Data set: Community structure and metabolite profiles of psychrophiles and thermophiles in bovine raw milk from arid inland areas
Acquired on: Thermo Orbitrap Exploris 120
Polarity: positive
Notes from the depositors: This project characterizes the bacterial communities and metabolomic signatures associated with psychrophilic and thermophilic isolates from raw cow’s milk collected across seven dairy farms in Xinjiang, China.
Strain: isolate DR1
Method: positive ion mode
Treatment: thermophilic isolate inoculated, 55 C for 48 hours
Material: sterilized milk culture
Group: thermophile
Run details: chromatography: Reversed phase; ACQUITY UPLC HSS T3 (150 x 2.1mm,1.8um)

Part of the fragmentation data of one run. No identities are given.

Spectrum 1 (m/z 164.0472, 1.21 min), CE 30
# ProductMz	RelativeIntensity
59.049	729
80.945	272
113.964	808
116.966	333
131.974	315
139.983	999
148.039	516

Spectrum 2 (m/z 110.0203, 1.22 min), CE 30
# ProductMz	RelativeIntensity
42.034	198
68.993	26
77.999	507
86.007	35
87.004	999
88.004	207
97.010	37
98.015	42
99.014	21
107.020	29
110.020	77

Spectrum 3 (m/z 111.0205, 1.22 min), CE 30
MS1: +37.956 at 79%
# ProductMz	RelativeIntensity
42.034	240
77.999	285
78.999	31
87.004	999
88.004	467
89.002	114
96.010	43
97.010	130
98.007	36

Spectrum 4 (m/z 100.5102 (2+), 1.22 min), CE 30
# ProductMz	RelativeIntensity
55.054	310
56.965	288
57.070	390
59.061	999
63.088	227
65.611	189
70.013	337
72.573	188
73.175	197
78.692	227
79.018	791
83.013	306
83.049	202
88.004	200
88.023	251
88.094	176
109.330	192

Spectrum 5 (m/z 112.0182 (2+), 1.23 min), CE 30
# ProductMz	RelativeIntensity
70.942	46
78.999	71
79.997	38
88.004	999
88.503	197
89.002	571
89.503	47
90.507	54
97.010	300
98.007	166
99.512	375
100.012	50
100.510	245
115.964	119
117.960	57
133.975	89
135.970	54
138.981	57

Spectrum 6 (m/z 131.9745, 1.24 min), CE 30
# ProductMz	RelativeIntensity
44.050	23
71.930	28
72.937	45
86.097	999
88.004	31
89.940	109
90.904	35
107.951	80
113.964	65
125.962	26

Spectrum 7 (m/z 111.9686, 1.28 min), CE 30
# ProductMz	RelativeIntensity
42.034	173
78.999	50
79.997	22
88.004	999
88.953	21
89.002	454
90.001	31
97.010	296
98.007	142
100.012	64
108.020	33

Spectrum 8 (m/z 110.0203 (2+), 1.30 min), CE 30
# ProductMz	RelativeIntensity
68.993	28
77.999	524
78.500	27
86.007	33
87.004	999
87.505	59
88.004	181
89.507	303
97.010	30
98.015	38
98.512	274
99.512	108
107.020	28
110.020	101
113.964	266
118.528	32
131.974	181
154.991	48

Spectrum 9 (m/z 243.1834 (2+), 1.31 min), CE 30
# ProductMz	RelativeIntensity
53.547	35
60.107	41
62.060	212
78.272	38
80.070	47
81.070	100
102.092	999
103.095	47
107.234	37
123.117	325
128.108	44
193.140	43
243.185	136
302.197	446
303.201	84
424.305	71

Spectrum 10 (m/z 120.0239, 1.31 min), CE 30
# ProductMz	RelativeIntensity
91.054	92
93.070	398
103.054	999
120.024	192

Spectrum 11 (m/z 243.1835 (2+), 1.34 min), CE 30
# ProductMz	RelativeIntensity
62.060	215
81.070	90
102.092	999
103.095	100
123.117	309
124.120	57
128.107	34
243.184	70
302.197	385
303.201	139
424.308	59
425.309	31

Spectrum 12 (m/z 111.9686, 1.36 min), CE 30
# ProductMz	RelativeIntensity
42.034	205
70.942	38
78.999	63
79.996	34
88.004	999
89.002	537
90.001	30
97.010	335
98.007	157
100.013	46

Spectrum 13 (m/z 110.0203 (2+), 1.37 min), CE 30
# ProductMz	RelativeIntensity
68.993	26
77.999	529
86.007	35
87.004	999
87.505	54
88.004	183
89.507	324
90.008	26
97.010	27
98.015	38
98.512	288
99.512	108
107.020	28
110.020	109
113.964	272
118.528	33
131.975	182
154.991	50

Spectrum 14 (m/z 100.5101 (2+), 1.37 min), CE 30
# ProductMz	RelativeIntensity
55.054	426
56.965	314
59.061	999
60.045	219
65.089	218
70.013	733
79.018	981
88.023	261
89.003	293
103.039	188
130.722	219

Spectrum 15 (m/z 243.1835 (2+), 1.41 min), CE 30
# ProductMz	RelativeIntensity
62.060	194
81.070	73
102.092	999
103.095	43
123.117	336
124.121	27
128.107	43
184.170	24
243.183	126
302.197	491
303.201	76
424.307	83

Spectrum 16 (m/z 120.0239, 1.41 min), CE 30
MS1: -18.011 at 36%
# ProductMz	RelativeIntensity
58.032	235
120.024	999

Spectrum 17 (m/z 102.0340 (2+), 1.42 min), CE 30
# ProductMz	RelativeIntensity
56.965	219
58.505	94
59.061	31
60.045	23
61.007	25
67.510	177
70.013	335
76.515	45
79.018	999
79.520	44
81.521	34
85.029	30
88.023	280
90.526	72
99.531	22

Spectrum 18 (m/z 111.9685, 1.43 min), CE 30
# ProductMz	RelativeIntensity
42.034	174
70.942	21
78.999	57
79.997	26
88.004	999
88.953	25
89.002	483
90.001	29
97.010	330
98.007	165
100.012	66
101.011	24
108.020	35

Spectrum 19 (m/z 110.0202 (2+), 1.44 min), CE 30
# ProductMz	RelativeIntensity
68.993	27
77.999	511
78.500	26
86.007	37
87.004	999
87.505	56
88.004	172
89.507	315
97.010	25
98.015	36
98.512	285
99.512	100
107.020	30
110.020	105
113.964	268
118.528	33
131.974	173
154.991	51

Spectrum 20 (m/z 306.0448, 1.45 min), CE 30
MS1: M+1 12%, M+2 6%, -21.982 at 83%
# ProductMz	RelativeIntensity
50.934	252
58.969	269
75.006	244
185.043	999
306.046	593

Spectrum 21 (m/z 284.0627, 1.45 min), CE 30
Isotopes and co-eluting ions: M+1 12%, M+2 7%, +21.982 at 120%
# ProductMz	RelativeIntensity
88.021	459
110.862	378
122.010	999

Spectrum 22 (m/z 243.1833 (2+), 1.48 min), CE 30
# ProductMz	RelativeIntensity
54.016	43
62.060	130
81.070	84
88.694	46
102.092	999
123.117	356
150.469	54
243.183	103
270.533	39
283.181	48
302.197	519
303.203	69
367.086	49
424.308	73
479.276	53

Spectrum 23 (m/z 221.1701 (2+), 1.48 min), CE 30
# ProductMz	RelativeIntensity
58.065	668
62.060	314
81.070	131
102.091	999
119.049	200
123.117	508
136.618	111
140.144	103
163.039	95
165.220	90
178.124	233
221.170	221
258.170	739
259.175	192
302.197	166
307.928	96
330.456	96
380.284	240

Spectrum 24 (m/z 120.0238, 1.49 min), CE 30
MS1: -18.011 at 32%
# ProductMz	RelativeIntensity
97.008	347
120.024	999

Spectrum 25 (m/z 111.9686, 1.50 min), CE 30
# ProductMz	RelativeIntensity
42.034	196
70.942	39
78.999	66
79.997	36
88.004	999
89.002	497
90.001	30
97.010	308
98.007	169
100.012	34

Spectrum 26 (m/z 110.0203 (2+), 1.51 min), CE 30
# ProductMz	RelativeIntensity
68.993	26
77.999	515
78.500	26
86.007	28
87.004	999
87.505	55
88.004	169
89.507	296
97.010	28
98.014	34
98.512	269
99.512	97
107.020	30
110.020	93
113.964	261
118.528	29
131.974	174
154.991	45

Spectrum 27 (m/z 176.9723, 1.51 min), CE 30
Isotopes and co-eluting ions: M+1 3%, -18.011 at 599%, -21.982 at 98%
# ProductMz	RelativeIntensity
45.908	155
95.999	180
114.972	999
176.972	191

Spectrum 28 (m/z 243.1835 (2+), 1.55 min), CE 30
# ProductMz	RelativeIntensity
55.695	138
56.239	127
62.060	218
78.482	130
84.065	139
102.092	999
123.117	273
124.120	156
219.625	154
243.182	183
302.198	423
402.407	150

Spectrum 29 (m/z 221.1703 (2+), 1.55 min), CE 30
# ProductMz	RelativeIntensity
58.065	773
62.060	309
81.070	156
84.081	48
102.092	999
103.095	51
119.049	72
123.117	665
124.120	49
140.144	87
163.039	61
178.123	111
221.171	223
258.171	895
259.174	125
302.197	187
380.281	171
381.283	41

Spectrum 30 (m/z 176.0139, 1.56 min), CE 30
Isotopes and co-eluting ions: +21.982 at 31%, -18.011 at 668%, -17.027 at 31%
# ProductMz	RelativeIntensity
105.018	209
114.972	999
133.927	364
151.939	353

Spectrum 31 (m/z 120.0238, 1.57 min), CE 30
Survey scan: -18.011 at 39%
# ProductMz	RelativeIntensity
58.924	238
97.007	201
120.024	999

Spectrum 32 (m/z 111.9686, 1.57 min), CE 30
# ProductMz	RelativeIntensity
42.034	161
59.049	21
70.942	23
78.999	56
79.997	23
88.004	999
88.953	26
89.002	471
90.001	38
91.006	22
97.010	325
98.007	163
100.012	69
108.020	36

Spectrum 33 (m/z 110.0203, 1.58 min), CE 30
# ProductMz	RelativeIntensity
42.034	187
68.993	23
77.999	513
86.007	34
87.004	999
88.004	173
97.010	31
98.015	38
107.020	29
110.020	76

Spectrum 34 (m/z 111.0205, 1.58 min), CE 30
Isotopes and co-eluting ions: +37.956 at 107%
# ProductMz	RelativeIntensity
42.034	236
77.999	352
78.999	36
87.004	999
88.004	417
89.002	102
96.009	50
97.010	100
98.008	28

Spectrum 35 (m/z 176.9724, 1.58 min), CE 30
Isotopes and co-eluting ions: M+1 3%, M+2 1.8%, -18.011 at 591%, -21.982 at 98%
# ProductMz	RelativeIntensity
40.834	132
41.171	162
41.571	150
43.217	138
54.300	155
75.167	135
79.303	152
87.621	137
99.489	148
101.539	158
102.514	148
114.972	999
150.213	198
176.973	369

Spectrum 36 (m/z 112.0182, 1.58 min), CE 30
# ProductMz	RelativeIntensity
42.034	217
70.942	61
78.999	82
79.997	59
88.004	999
89.002	623
90.001	46
97.010	244
98.007	230
99.006	21
100.012	56

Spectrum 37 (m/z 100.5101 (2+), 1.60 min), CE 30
# ProductMz	RelativeIntensity
47.685	157
50.332	148
54.025	171
55.018	159
56.965	251
59.060	747
70.013	171
79.018	999
81.424	150
88.023	408
169.270	160
195.652	163

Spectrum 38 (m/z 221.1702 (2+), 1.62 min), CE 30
# ProductMz	RelativeIntensity
58.065	897
62.060	328
81.070	165
84.081	51
102.092	999
103.095	57
119.049	173
123.117	655
124.121	40
140.144	87
163.040	163
178.124	262
221.171	240
258.171	892
259.174	121
302.198	156
303.199	41
380.280	163

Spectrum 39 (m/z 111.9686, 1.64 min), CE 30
# ProductMz	RelativeIntensity
42.034	171
78.999	52
79.997	23
88.004	999
88.953	30
89.002	477
90.001	42
91.006	21
97.010	323
98.007	165
100.012	66
101.011	21
108.020	37
111.969	21

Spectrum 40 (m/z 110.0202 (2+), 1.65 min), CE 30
# ProductMz	RelativeIntensity
68.993	24
77.999	494
78.500	24
86.007	35
87.004	999
87.505	54
88.004	158
89.507	264
97.010	27
98.015	38
98.512	274
99.512	86
107.020	32
110.020	89
113.964	244
118.528	29
131.974	172
154.991	44

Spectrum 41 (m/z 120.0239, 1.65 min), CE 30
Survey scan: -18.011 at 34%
# ProductMz	RelativeIntensity
40.998	180
45.029	174
91.055	210
120.024	999

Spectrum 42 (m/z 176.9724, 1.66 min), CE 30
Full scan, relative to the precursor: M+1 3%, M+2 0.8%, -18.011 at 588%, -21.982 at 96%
# ProductMz	RelativeIntensity
54.026	160
59.008	193
91.112	160
114.972	999
135.928	228
176.971	376

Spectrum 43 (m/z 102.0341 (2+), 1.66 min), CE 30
# ProductMz	RelativeIntensity
56.965	235
58.505	95
59.061	29
67.510	166
70.013	343
76.515	45
79.018	999
79.520	42
81.521	23
85.029	25
88.023	261
90.526	79

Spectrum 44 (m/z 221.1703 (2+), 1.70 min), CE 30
# ProductMz	RelativeIntensity
57.370	176
58.065	999
62.060	263
66.177	148
72.593	159
102.092	919
119.049	280
123.118	597
146.585	172
156.928	156
158.785	164
163.040	290
178.123	471
195.379	197
204.335	168
221.170	173
258.171	922

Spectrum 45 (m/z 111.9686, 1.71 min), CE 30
# ProductMz	RelativeIntensity
42.034	185
70.942	40
78.999	68
79.997	26
88.004	999
89.002	486
90.001	22
97.010	302
98.007	141
100.012	30

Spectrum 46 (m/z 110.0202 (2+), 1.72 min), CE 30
# ProductMz	RelativeIntensity
68.993	24
77.999	490
78.500	24
86.007	31
87.004	999
87.505	52
88.004	152
89.507	271
97.010	27
98.015	38
98.512	263
99.512	86
107.020	29
110.020	83
113.964	248
118.528	27
131.974	169
154.991	46

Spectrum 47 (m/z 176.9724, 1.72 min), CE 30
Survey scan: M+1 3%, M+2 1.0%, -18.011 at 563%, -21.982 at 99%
# ProductMz	RelativeIntensity
72.232	182
104.987	268
114.972	999

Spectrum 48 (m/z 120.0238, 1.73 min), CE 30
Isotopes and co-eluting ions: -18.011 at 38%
# ProductMz	RelativeIntensity
91.054	178
92.050	385
102.013	159
117.092	144
120.024	999

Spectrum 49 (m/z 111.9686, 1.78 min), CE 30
# ProductMz	RelativeIntensity
42.034	176
70.942	50
78.999	72
79.997	39
88.004	999
89.002	472
90.001	45
97.010	318
98.007	176
100.013	46

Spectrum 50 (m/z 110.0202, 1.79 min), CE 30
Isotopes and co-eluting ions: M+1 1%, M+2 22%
# ProductMz	RelativeIntensity
42.034	180
68.993	23
77.999	481
86.007	35
87.004	999
88.004	151
97.010	29
98.015	34
107.020	29
110.020	69

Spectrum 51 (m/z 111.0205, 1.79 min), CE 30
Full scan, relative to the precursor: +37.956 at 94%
# ProductMz	RelativeIntensity
42.034	210
77.999	287
78.999	23
87.004	999
88.004	354
89.002	86
96.009	54
97.010	100
98.007	29

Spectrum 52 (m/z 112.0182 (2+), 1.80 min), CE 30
# ProductMz	RelativeIntensity
70.942	64
78.999	85
79.997	43
88.004	999
88.503	217
89.002	595
89.503	45
90.507	53
91.505	47
97.010	337
98.007	179
99.512	390
100.011	46
100.510	237
115.964	118
117.960	71
133.975	88
138.981	46

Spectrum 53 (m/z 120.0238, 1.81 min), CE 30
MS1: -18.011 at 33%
# ProductMz	RelativeIntensity
74.060	241
120.023	999

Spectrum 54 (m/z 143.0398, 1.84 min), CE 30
# ProductMz	RelativeIntensity
56.942	55
59.060	32
72.937	33
78.998	49
84.960	52
97.008	96
97.969	81
98.060	103
102.013	128
113.964	334
114.966	37
116.973	38
117.980	41
118.967	109
120.024	999
120.965	50
125.024	84
131.975	69

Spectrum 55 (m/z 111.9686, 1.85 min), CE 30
# ProductMz	RelativeIntensity
42.034	201
70.942	44
78.999	73
88.004	999
89.002	550
90.001	24
97.010	305
98.007	184
100.012	35

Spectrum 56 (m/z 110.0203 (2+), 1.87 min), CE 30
# ProductMz	RelativeIntensity
68.993	23
77.999	466
78.500	24
86.007	35
87.004	999
87.505	50
88.004	134
89.507	250
97.010	26
98.015	38
98.512	251
99.512	85
107.020	29
110.020	83
113.964	246
118.528	27
131.975	175
154.991	42

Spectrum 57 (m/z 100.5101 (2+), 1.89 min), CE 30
# ProductMz	RelativeIntensity
51.560	194
55.054	335
56.965	269
59.060	978
70.013	325
70.128	192
70.443	183
79.018	999
88.005	262
96.547	172
149.319	224

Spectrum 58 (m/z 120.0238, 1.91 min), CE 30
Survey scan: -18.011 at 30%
# ProductMz	RelativeIntensity
59.963	211
73.084	338
120.024	999

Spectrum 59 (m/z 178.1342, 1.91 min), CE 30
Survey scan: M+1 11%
# ProductMz	RelativeIntensity
62.958	41
64.991	36
88.022	59
94.017	42
109.969	40
127.980	55
155.975	61
178.135	999

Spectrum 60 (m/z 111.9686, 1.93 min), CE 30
# ProductMz	RelativeIntensity
42.034	211
70.942	44
78.999	94
79.997	41
88.004	999
89.002	502
90.001	32
97.010	287
98.007	155
100.012	45

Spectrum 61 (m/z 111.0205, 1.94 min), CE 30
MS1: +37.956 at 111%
# ProductMz	RelativeIntensity
42.034	197
77.999	325
78.999	25
87.004	999
88.004	342
89.002	82
96.010	44
97.010	90
98.007	22

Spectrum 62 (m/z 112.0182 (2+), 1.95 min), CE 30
# ProductMz	RelativeIntensity
70.942	64
78.999	72
79.997	54
88.004	999
88.503	236
89.002	617
90.507	39
97.010	352
98.007	204
99.512	383
100.013	52
100.510	225
115.964	119
117.959	57
133.975	95
135.970	45
138.980	50
140.976	40

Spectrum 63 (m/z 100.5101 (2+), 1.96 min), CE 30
# ProductMz	RelativeIntensity
50.362	157
51.260	166
56.965	257
59.060	999
63.059	196
70.013	484
79.018	862
88.004	292
88.023	362
90.526	204
94.366	160
150.114	161
153.950	154

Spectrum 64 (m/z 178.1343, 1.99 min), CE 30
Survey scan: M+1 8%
# ProductMz	RelativeIntensity
88.022	11
109.969	7
119.049	7
127.980	16
137.963	5
145.991	10
155.975	24
172.953	7
178.134	999

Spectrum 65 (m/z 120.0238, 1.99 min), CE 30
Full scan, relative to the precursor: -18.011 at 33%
# ProductMz	RelativeIntensity
47.902	187
73.084	184
120.024	999

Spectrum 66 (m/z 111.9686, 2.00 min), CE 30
# ProductMz	RelativeIntensity
42.034	182
70.942	50
78.999	73
79.997	29
88.004	999
89.002	467
90.001	34
97.010	306
98.007	153
100.012	35
111.969	22

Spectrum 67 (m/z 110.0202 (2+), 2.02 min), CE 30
# ProductMz	RelativeIntensity
77.999	376
86.007	37
87.004	999
87.506	45
88.004	118
89.507	97
96.010	41
97.010	31
98.512	160
99.512	50
113.964	211
131.975	110

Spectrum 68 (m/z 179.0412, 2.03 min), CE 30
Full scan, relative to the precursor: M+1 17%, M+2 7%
# ProductMz	RelativeIntensity
109.969	775
127.980	662
155.975	999

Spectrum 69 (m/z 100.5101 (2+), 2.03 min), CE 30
# ProductMz	RelativeIntensity
45.878	191
46.874	179
55.055	165
56.965	234
59.061	999
67.510	226
70.013	189
79.018	829
88.023	239
89.003	189
167.475	195

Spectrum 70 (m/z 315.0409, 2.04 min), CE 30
# ProductMz	RelativeIntensity
53.664	557
58.092	523
68.384	490
68.507	522
131.383	522
161.962	999
234.991	860
256.649	660
309.907	748

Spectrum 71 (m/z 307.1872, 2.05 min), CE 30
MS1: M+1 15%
# ProductMz	RelativeIntensity
61.961	950
85.020	871
88.975	796
93.993	944
99.902	791
116.927	852
135.074	907
137.965	813
151.121	904
185.156	838
189.162	997
197.020	999
231.247	839
241.849	790
255.317	831
275.155	796
276.898	800
295.130	836

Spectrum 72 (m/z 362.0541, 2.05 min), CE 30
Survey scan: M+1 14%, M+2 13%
# ProductMz	RelativeIntensity
77.049	285
234.990	999
274.726	271
289.038	601

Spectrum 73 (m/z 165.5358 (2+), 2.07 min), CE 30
# ProductMz	RelativeIntensity
89.748	179
115.964	246
120.081	306
141.980	313
142.967	999
145.023	345
154.028	670
163.034	227
225.847	166
237.060	184

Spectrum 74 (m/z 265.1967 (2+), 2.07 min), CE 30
# ProductMz	RelativeIntensity
67.420	217
75.647	208
79.111	203
80.311	251
83.816	210
102.092	999
123.117	747
146.118	766
210.335	247
243.001	306
302.197	234
346.224	839
383.217	222
490.972	220
